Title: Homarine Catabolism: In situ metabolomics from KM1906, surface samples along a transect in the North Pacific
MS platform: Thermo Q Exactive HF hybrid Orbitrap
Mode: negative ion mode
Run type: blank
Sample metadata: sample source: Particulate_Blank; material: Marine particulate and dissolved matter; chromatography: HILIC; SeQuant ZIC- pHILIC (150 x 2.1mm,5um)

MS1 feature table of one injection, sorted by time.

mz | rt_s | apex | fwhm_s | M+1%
81.045 | 968 | 1.6e5 | 5 | -
120.056 | 968 | 1.4e5 | 10 | -
150.066 | 968 | 1.4e5 | 10 | -
124.050 | 968 | 1.0e5 | 13 | -
227.052 | 968 | 8.7e4 | 5 | -
187.062 | 968 | 8.6e4 | 9 | -
111.055 | 968 | 8.5e4 | 4 | -
125.035 | 968 | 7.8e4 | 7 | -
173.046 | 968 | 4.7e4 | 6 | -
61.017 | 969 | 2.5e5 | 8 | -
116.949 | 969 | 7.0e4 | 36 | -
65.013 | 970 | 3.0e5 | 5 | -
136.051 | 970 | 2.0e5 | 7 | -
148.051 | 970 | 2.0e5 | 7 | -
66.009 | 970 | 1.7e5 | 5 | -
95.024 | 970 | 1.1e5 | 8 | -
116.024 | 970 | 6.7e4 | 9 | -
134.071 | 970 | 4.8e4 | 5 | -
253.922 | 970 | 4.5e4 | 5 | -
254.918 | 970 | 4.2e4 | 6 | -
123.055 | 971 | 1.4e5 | 10 | -
133.051 | 971 | 1.1e5 | 15 | -
90.009 | 971 | 9.4e4 | 17 | -
146.071 | 971 | 6.1e4 | 7 | -
135.035 | 972 | 5.8e4 | 33 | -
283.630 | 972 | 5.0e4 | 23 | -
139.937 | 973 | 6.3e4 | 26 | -
63.961 | 973 | 5.2e4 | 20 | -
227.201 | 974 | 5.6e4 | 12 | -
249.970 | 974 | 5.6e4 | 18 | -
159.011 | 974 | 5.5e4 | 7 | -
337.906 | 976 | 8.7e4 | 91 | -
200.986 | 976 | 8.2e4 | 19 | -
71.013 | 976 | 6.4e4 | 35 | -
65.997 | 977 | 1.0e5 | 10 | -
111.055 | 977 | 9.4e4 | 10 | -
125.035 | 977 | 8.0e4 | 16 | -
124.028 | 977 | 4.7e4 | 15 | -
128.034 | 977 | 2.9e4 | 7 | -
92.959 | 978 | 6.2e4 | 33 | -
136.948 | 978 | 5.4e4 | 4 | -
72.008 | 978 | 5.2e4 | 6 | -
258.921 | 979 | 5.6e4 | 13 | -
95.024 | 980 | 1.1e5 | 35 | -
189.077 | 980 | 9.8e4 | 8 | -
116.019 | 980 | 6.1e4 | 13 | -
111.936 | 980 | 5.7e4 | 20 | -
173.083 | 980 | 5.3e4 | 9 | -
61.017 | 981 | 2.2e5 | 27 | -
121.040 | 982 | 6.7e4 | 22 | -
61.036 | 983 | 4.6e4 | 6 | -
142.962 | 984 | 7.2e4 | 46 | -
194.970 | 984 | 6.0e4 | 10 | -
162.066 | 985 | 9.4e4 | 16 | -
220.944 | 985 | 6.8e4 | 9 | -
93.017 | 985 | 5.9e4 | 19 | -
146.024 | 985 | 5.5e4 | 16 | -
134.985 | 985 | 4.5e4 | 14 | -
143.070 | 986 | 6.2e4 | 26 | -
72.992 | 986 | 4.9e4 | 8 | -
157.011 | 988 | 1.1e5 | 27 | -
88.003 | 988 | 4.9e4 | 7 | -
211.912 | 988 | 1.9e5 | 17 | -
209.009 | 988 | 1.6e5 | 16 | -
206.163 | 988 | 5.7e4 | 15 | -
94.992 | 988 | 4.8e4 | 17 | -
65.013 | 989 | 2.4e5 | 5 | -
122.035 | 989 | 1.7e5 | 32 | -
130.040 | 989 | 1.5e5 | 7 | -
165.018 | 989 | 1.5e5 | 23 | -
145.051 | 991 | 3.1e5 | 6 | -
148.051 | 991 | 2.1e5 | 5 | -
163.062 | 991 | 2.0e5 | 5 | -
124.051 | 991 | 1.4e5 | 18 | -
186.078 | 991 | 1.4e5 | 8 | -
133.051 | 991 | 1.2e5 | 16 | -
157.051 | 991 | 1.2e5 | 16 | -
159.067 | 991 | 1.1e5 | 16 | -
65.997 | 991 | 9.7e4 | 18 | -
107.024 | 991 | 9.7e4 | 15 | -
93.008 | 991 | 9.5e4 | 43 | -
98.965 | 991 | 7.9e4 | 79 | -
114.019 | 991 | 7.8e4 | 35 | -
114.935 | 991 | 7.3e4 | 34 | -
119.024 | 991 | 6.5e4 | 7 | -
61.017 | 992 | 3.0e5 | 10 | -
92.024 | 992 | 2.1e5 | 9 | -
110.035 | 992 | 1.3e5 | 20 | -
189.077 | 992 | 8.3e4 | 18 | -
137.035 | 992 | 7.3e4 | 12 | -
97.040 | 992 | 7.0e4 | 18 | -
100.039 | 992 | 6.7e4 | 28 | -
288.958 | 993 | 6.5e4 | 20 | -
185.010 | 995 | 4.3e4 | 6 | -
227.057 | 996 | 8.9e4 | 27 | -
176.895 | 996 | 5.4e4 | 7 | -
156.000 | 998 | 2.1e5 | 165 | -
99.925 | 998 | 1.4e5 | 16 | -
350.861 | 998 | 9.0e4 | 22 | -
227.047 | 998 | 7.9e4 | 18 | -
